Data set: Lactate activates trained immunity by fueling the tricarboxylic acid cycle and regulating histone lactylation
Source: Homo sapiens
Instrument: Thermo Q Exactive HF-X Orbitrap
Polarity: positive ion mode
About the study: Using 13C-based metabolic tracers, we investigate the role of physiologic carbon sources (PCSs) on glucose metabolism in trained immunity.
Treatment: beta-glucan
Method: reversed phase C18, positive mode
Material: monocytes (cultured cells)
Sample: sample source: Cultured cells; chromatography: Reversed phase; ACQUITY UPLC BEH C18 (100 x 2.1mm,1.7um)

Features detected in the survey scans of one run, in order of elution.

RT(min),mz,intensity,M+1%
12.82,259.894,2.3e5,-
12.82,262.893,2.2e5,-
12.82,292.904,2.2e5,-
12.82,392.813,2.1e5,-
12.82,191.000,1.9e5,-
12.82,293.933,1.9e5,-
12.82,158.974,1.9e5,-
12.82,363.789,1.8e5,-
12.82,219.031,1.8e5,-
12.82,201.009,1.8e5,-
12.82,260.889,1.8e5,-
12.82,201.021,1.8e5,-
12.82,195.123,1.8e5,-
12.82,207.159,1.7e5,-
12.82,279.917,1.6e5,-
12.82,311.166,1.5e5,-
12.82,378.835,1.5e5,-
12.82,163.039,1.4e5,-
12.82,249.896,1.4e5,-
12.82,380.851,1.3e5,-
12.82,376.819,1.3e5,-
12.82,234.058,1.3e5,-
12.82,201.864,1.3e5,-
12.82,323.258,1.3e5,-
12.82,205.086,1.2e5,-
12.82,186.008,1.1e5,-
12.82,350.946,1.0e5,-
12.82,202.895,1.0e5,-
12.82,203.000,9.8e4,-
12.82,317.579,9.7e4,-
12.82,267.932,9.6e4,-
12.82,266.925,9.3e4,-
12.82,261.881,9.2e4,-
12.82,302.933,9.1e4,-
12.82,393.811,9.0e4,-
12.82,261.907,8.7e4,-
12.82,171.993,8.7e4,-
12.82,155.974,8.5e4,-
12.82,396.807,8.1e4,-
12.82,362.045,7.4e4,-
